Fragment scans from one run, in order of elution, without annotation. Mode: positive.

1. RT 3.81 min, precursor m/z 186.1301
BEGIN PEAKS
* 186.1302 / 49
* 181.9430 / 3
* 181.1269 / 19
* 167.1037 / 5
* 164.1088 / 3
* 163.1141 / 100
* 162.0992 / 5
* 145.1074 / 7
* 139.0775 / 4
* 131.0500 / 8
* 128.1010 / 6
* 127.1079 / 7
* 75.0261 / 5
END PEAKS

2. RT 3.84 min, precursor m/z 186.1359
BEGIN PEAKS
* 186.1321 / 71
* 182.1320 / 8
* 182.1139 / 7
* 181.1251 / 62
* 164.1165 / 11
* 163.1161 / 100
* 163.0898 / 7
* 145.0992 / 6
* 141.1025 / 3
* 127.0936 / 23
* 127.0745 / 6
* 107.0575 / 4
* 93.0382 / 8
* 79.0344 / 6
* 79.0200 / 6
END PEAKS

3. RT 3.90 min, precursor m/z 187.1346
BEGIN PEAKS
* 181.9458 / 4
* 181.1270 / 41
* 177.0177 / 5
* 170.9822 / 2
* 165.1115 / 3
* 164.1198 / 11
* 163.1141 / 100
* 163.0127 / 4
* 147.0927 / 2
* 146.0831 / 3
* 145.1054 / 23
* 143.9925 / 3
* 136.0907 / 5
* 135.0829 / 5
* 127.0996 / 9
* 122.0727 / 5
* 120.0455 / 6
* 113.0310 / 3
* 99.0599 / 4
* 97.0145 / 4
* 95.0157 / 3
* 77.0067 / 5
END PEAKS

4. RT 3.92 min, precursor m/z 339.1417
BEGIN PEAKS
* 321.1592 / 20
* 315.9087 / 25
* 307.1562 / 24
* 291.8674 / 14
* 283.1874 / 13
* 279.1222 / 20
* 236.9401 / 21
* 219.1129 / 5
* 210.0790 / 27
* 209.0757 / 100
* 207.1063 / 10
* 196.9812 / 18
* 193.0699 / 21
* 181.0988 / 16
* 179.0750 / 30
* 169.1573 / 20
* 137.0588 / 21
END PEAKS

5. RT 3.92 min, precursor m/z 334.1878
BEGIN PEAKS
* 303.1342 / 66
* 272.1909 / 47
* 252.1570 / 64
* 157.0454 / 100
* 101.0588 / 59
* 97.0671 / 89
END PEAKS

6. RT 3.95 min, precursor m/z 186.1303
BEGIN PEAKS
* 186.1307 / 39
* 181.1259 / 36
* 177.0101 / 2
* 164.1165 / 3
* 163.1152 / 100
* 145.1039 / 10
* 127.0929 / 10
* 83.0838 / 5
END PEAKS

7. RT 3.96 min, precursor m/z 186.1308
BEGIN PEAKS
* 186.1304 / 100
* 182.1244 / 3
* 181.9591 / 5
* 181.2300 / 1
* 181.1238 / 69
* 164.1213 / 14
* 163.1140 / 98
* 163.0295 / 5
* 146.1074 / 7
* 145.1060 / 11
* 142.0611 / 5
* 128.0960 / 10
* 127.0922 / 6
* 121.0656 / 6
* 107.0573 / 5
* 103.0617 / 7
* 93.0361 / 7
* 87.0257 / 7
* 85.0637 / 7
* 75.0247 / 7
END PEAKS

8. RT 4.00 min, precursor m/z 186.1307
BEGIN PEAKS
* 186.1300 / 94
* 182.1338 / 8
* 182.0989 / 4
* 181.1240 / 55
* 168.9760 / 5
* 165.1227 / 3
* 164.1194 / 13
* 163.1148 / 100
* 163.0768 / 2
* 145.1055 / 4
* 140.1386 / 4
* 127.0953 / 7
* 117.0735 / 5
* 116.9910 / 1
* 111.0466 / 2
* 107.0491 / 6
* 99.0601 / 4
* 97.9926 / 4
* 79.0225 / 5
END PEAKS

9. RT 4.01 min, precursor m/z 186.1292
BEGIN PEAKS
* 186.1308 / 92
* 181.1225 / 26
* 164.1264 / 4
* 164.1112 / 4
* 163.1142 / 100
* 161.0998 / 5
* 145.1023 / 11
* 134.9641 / 3
* 128.0989 / 4
* 127.0929 / 9
* 125.9839 / 5
* 123.0815 / 4
* 108.0568 / 4
* 95.0108 / 4
* 89.0440 / 3
END PEAKS

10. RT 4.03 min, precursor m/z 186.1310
BEGIN PEAKS
* 186.1321 / 100
* 183.1296 / 4
* 182.1328 / 9
* 181.1259 / 57
* 180.1456 / 5
* 169.1210 / 9
* 164.1142 / 14
* 163.1547 / 1
* 163.1147 / 94
* 146.1040 / 5
* 145.1026 / 12
* 135.0793 / 4
* 125.0334 / 6
* 121.0716 / 6
* 113.0195 / 3
* 89.0403 / 5
END PEAKS

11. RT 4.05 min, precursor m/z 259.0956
BEGIN PEAKS
* 259.0929 / 100
* 257.2500 / 14
* 242.2282 / 3
* 242.1962 / 8
* 239.0357 / 18
* 237.0637 / 9
* 223.1729 / 15
* 214.9830 / 6
* 207.2111 / 17
* 183.1360 / 13
* 159.0110 / 18
END PEAKS

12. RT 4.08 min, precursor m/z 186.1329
BEGIN PEAKS
* 186.1297 / 80
* 182.1274 / 6
* 181.9462 / 5
* 181.1239 / 35
* 167.1080 / 3
* 164.1129 / 12
* 163.1146 / 100
* 161.9661 / 3
* 161.0942 / 4
* 146.1050 / 6
* 145.1049 / 20
* 128.9538 / 2
* 127.0926 / 8
* 120.0428 / 3
* 107.0572 / 2
* 99.0622 / 4
* 93.0363 / 11
* 83.0214 / 4
END PEAKS

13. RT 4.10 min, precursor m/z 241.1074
BEGIN PEAKS
* 241.1057 / 100
* 226.0202 / 4
* 223.1288 / 7
* 195.1236 / 16
* 172.9955 / 11
* 123.0772 / 10
END PEAKS

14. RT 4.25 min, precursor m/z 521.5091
BEGIN PEAKS
* 519.3314 / 16
* 519.2252 / 10
* 503.3344 / 13
* 447.2401 / 13
* 438.2481 / 16
* 436.2393 / 22
* 389.2162 / 13
* 388.0526 / 17
* 377.9061 / 21
* 375.2224 / 8
* 355.1028 / 7
* 353.2141 / 19
* 343.1780 / 16
* 342.7692 / 9
* 336.2072 / 9
* 335.9639 / 11
* 325.1222 / 16
* 325.0605 / 9
* 320.9081 / 15
* 313.0935 / 7
* 283.1721 / 13
* 256.0814 / 15
* 221.1341 / 12
* 217.0570 / 11
* 197.0394 / 16
* 177.1142 / 49
* 174.1122 / 21
* 162.9783 / 18
* 153.9067 / 6
* 134.0871 / 21
* 133.0845 / 100
* 115.0891 / 23
* 101.0627 / 25
* 95.0458 / 16
* 87.0414 / 40
END PEAKS

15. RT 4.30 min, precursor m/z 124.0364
BEGIN PEAKS
* 124.0338 / 70
* 122.0191 / 97
* 105.0568 / 100
END PEAKS

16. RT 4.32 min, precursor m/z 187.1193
BEGIN PEAKS
* 187.1205 / 100
* 182.1320 / 17
* 181.1262 / 47
* 177.0164 / 16
* 171.9994 / 6
* 170.0932 / 8
* 163.9365 / 7
* 163.1158 / 58
* 153.9565 / 14
* 145.9322 / 15
* 114.9703 / 19
END PEAKS

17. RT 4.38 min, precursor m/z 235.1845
BEGIN PEAKS
* 235.1816 / 100
* 205.0837 / 19
* 189.0466 / 5
* 109.0992 / 15
* 86.0959 / 39
END PEAKS

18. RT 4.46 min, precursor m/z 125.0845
BEGIN PEAKS
* 120.9795 / 100
END PEAKS

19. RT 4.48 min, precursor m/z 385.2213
BEGIN PEAKS
* 385.2172 / 100
* 383.2768 / 10
* 383.1260 / 8
* 377.2500 / 9
* 367.2728 / 9
* 367.2152 / 7
* 351.1187 / 7
* 349.1973 / 7
* 346.0165 / 8
* 341.0618 / 6
* 337.0488 / 5
* 268.1063 / 11
* 265.0354 / 7
* 255.1454 / 7
* 253.1088 / 7
* 244.9451 / 15
* 243.1557 / 8
* 237.0471 / 13
* 219.0296 / 10
* 167.0637 / 7
* 159.0845 / 10
* 137.0564 / 13
* 97.0581 / 6
END PEAKS

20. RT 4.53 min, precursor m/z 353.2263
BEGIN PEAKS
* 353.2250 / 100
* 351.2459 / 14
* 351.2059 / 17
* 351.1462 / 11
* 337.2363 / 16
* 336.1696 / 6
* 329.2003 / 18
* 313.3023 / 14
* 304.2079 / 12
* 301.2155 / 15
* 288.9298 / 10
* 231.1345 / 18
* 219.1039 / 17
* 192.8367 / 13
* 103.0751 / 22
END PEAKS

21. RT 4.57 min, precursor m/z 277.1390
BEGIN PEAKS
* 277.1419 / 100
* 275.2651 / 11
* 271.0902 / 22
* 259.1711 / 23
* 230.9107 / 13
* 219.1736 / 23
* 219.0584 / 20
* 218.1282 / 4
* 211.1399 / 19
* 194.0458 / 17
* 176.0701 / 15
* 168.9851 / 24
* 166.0856 / 16
* 87.0780 / 26
END PEAKS

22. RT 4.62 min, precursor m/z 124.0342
BEGIN PEAKS
* 124.0858 / 100
* 124.0352 / 67
* 123.0925 / 11
* 123.0552 / 12
END PEAKS

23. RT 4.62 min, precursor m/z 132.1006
BEGIN PEAKS
* 132.1028 / 100
* 113.9613 / 22
* 86.0963 / 18
END PEAKS

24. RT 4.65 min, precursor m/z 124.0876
BEGIN PEAKS
* 124.0843 / 100
* 124.0366 / 53
* 123.0381 / 7
END PEAKS

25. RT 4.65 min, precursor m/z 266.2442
BEGIN PEAKS
* 266.2469 / 100
* 253.1190 / 3
* 248.2314 / 2
* 236.2395 / 14
* 234.2271 / 12
* 183.1700 / 5
* 181.0554 / 9
* 166.0861 / 5
* 149.0909 / 8
* 98.9997 / 11
* 95.0896 / 11
END PEAKS

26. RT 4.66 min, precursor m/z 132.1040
BEGIN PEAKS
* 132.1007 / 100
* 122.0185 / 10
* 86.0937 / 14
END PEAKS

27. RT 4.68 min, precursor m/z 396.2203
BEGIN PEAKS
* 396.2193 / 100
* 394.3040 / 9
* 378.2743 / 6
* 359.2578 / 8
* 356.9016 / 8
* 353.2838 / 11
* 348.2081 / 8
* 345.2128 / 10
* 331.9400 / 14
* 287.0876 / 11
* 275.0352 / 8
* 256.0759 / 12
* 247.9313 / 11
* 228.0320 / 7
* 227.0883 / 11
* 190.9609 / 11
* 184.0902 / 6
* 183.9683 / 8
* 155.0733 / 15
* 97.0418 / 20
END PEAKS

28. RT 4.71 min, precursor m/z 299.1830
BEGIN PEAKS
* 299.1835 / 100
* 269.0454 / 16
* 265.2543 / 11
* 258.2668 / 19
* 257.2437 / 16
* 239.2442 / 18
* 231.0371 / 6
* 213.0404 / 18
* 155.0502 / 10
* 109.0999 / 24
* 85.0975 / 26
END PEAKS

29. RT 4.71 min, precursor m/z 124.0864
BEGIN PEAKS
* 124.0884 / 100
* 110.5332 / 46
* 83.0250 / 24
END PEAKS

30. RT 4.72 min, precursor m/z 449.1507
BEGIN PEAKS
* 449.1484 / 100
* 447.2815 / 18
* 429.2426 / 28
* 422.1736 / 10
* 419.0679 / 17
* 411.1729 / 4
* 410.2675 / 14
* 405.1203 / 11
* 395.0483 / 19
* 393.0893 / 9
* 392.1158 / 10
* 353.1595 / 16
* 295.2209 / 17
* 275.1242 / 17
* 273.1801 / 18
* 259.1469 / 6
* 247.0891 / 14
* 233.0780 / 16
* 229.0853 / 13
* 131.0838 / 14
END PEAKS

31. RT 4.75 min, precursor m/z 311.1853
BEGIN PEAKS
* 309.1318 / 96
* 294.1728 / 82
* 292.1331 / 69
* 291.9782 / 67
* 285.2756 / 86
* 125.0963 / 100
END PEAKS

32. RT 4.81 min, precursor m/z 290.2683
BEGIN PEAKS
* 290.2649 / 100
* 272.2626 / 7
* 249.9689 / 5
* 246.9845 / 4
* 244.2578 / 6
* 242.2423 / 15
* 214.2264 / 7
* 127.0855 / 9
END PEAKS

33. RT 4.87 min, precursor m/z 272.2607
BEGIN PEAKS
* 266.9015 / 15
* 254.2468 / 100
* 238.1833 / 11
* 183.1016 / 26
* 183.0219 / 15
* 151.0754 / 15
END PEAKS

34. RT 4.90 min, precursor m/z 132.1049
BEGIN PEAKS
* 132.1027 / 100
* 87.1016 / 23
* 87.0312 / 24
* 86.0988 / 42
END PEAKS

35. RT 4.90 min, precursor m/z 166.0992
BEGIN PEAKS
* 166.0987 / 100
* 162.0050 / 9
* 143.9949 / 24
* 120.0818 / 14
* 82.0251 / 19
END PEAKS

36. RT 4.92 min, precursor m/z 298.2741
BEGIN PEAKS
* 298.2771 / 92
* 296.1979 / 12
* 284.2846 / 4
* 282.2307 / 6
* 281.2662 / 40
* 280.2651 / 100
* 279.2521 / 10
* 278.2543 / 9
* 276.2754 / 11
* 275.8215 / 4
* 264.2466 / 6
* 262.2456 / 10
* 257.2510 / 8
* 250.2571 / 20
* 241.0867 / 10
* 240.1221 / 7
* 239.9348 / 4
* 239.2369 / 11
* 229.1540 / 11
* 226.2654 / 11
END PEAKS

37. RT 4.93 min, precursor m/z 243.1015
BEGIN PEAKS
* 243.1012 / 100
* 207.1356 / 15
* 157.0432 / 13
* 151.9817 / 12
* 128.1432 / 17
END PEAKS

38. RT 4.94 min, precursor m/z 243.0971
BEGIN PEAKS
* 243.0993 / 100
* 198.8224 / 5
* 197.1115 / 10
* 196.1320 / 12
* 185.0330 / 12
* 158.2008 / 19
* 111.1111 / 7
END PEAKS

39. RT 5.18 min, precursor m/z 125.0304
BEGIN PEAKS
* 125.0721 / 51
* 125.0314 / 10
* 124.0882 / 54
* 124.0359 / 100
END PEAKS

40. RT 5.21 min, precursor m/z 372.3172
BEGIN PEAKS
* 372.3123 / 100
* 353.9528 / 10
* 254.2133 / 26
* 254.1422 / 11
* 253.2168 / 81
* 251.1053 / 8
* 243.9268 / 12
* 209.8900 / 11
* 140.9960 / 13
* 124.0803 / 14
* 111.0426 / 17
END PEAKS

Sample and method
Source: Homo sapiens
Acquired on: maXis
Preparation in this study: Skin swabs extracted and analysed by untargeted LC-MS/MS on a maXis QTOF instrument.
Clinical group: psoriasis
Material: skin swab
Dataset: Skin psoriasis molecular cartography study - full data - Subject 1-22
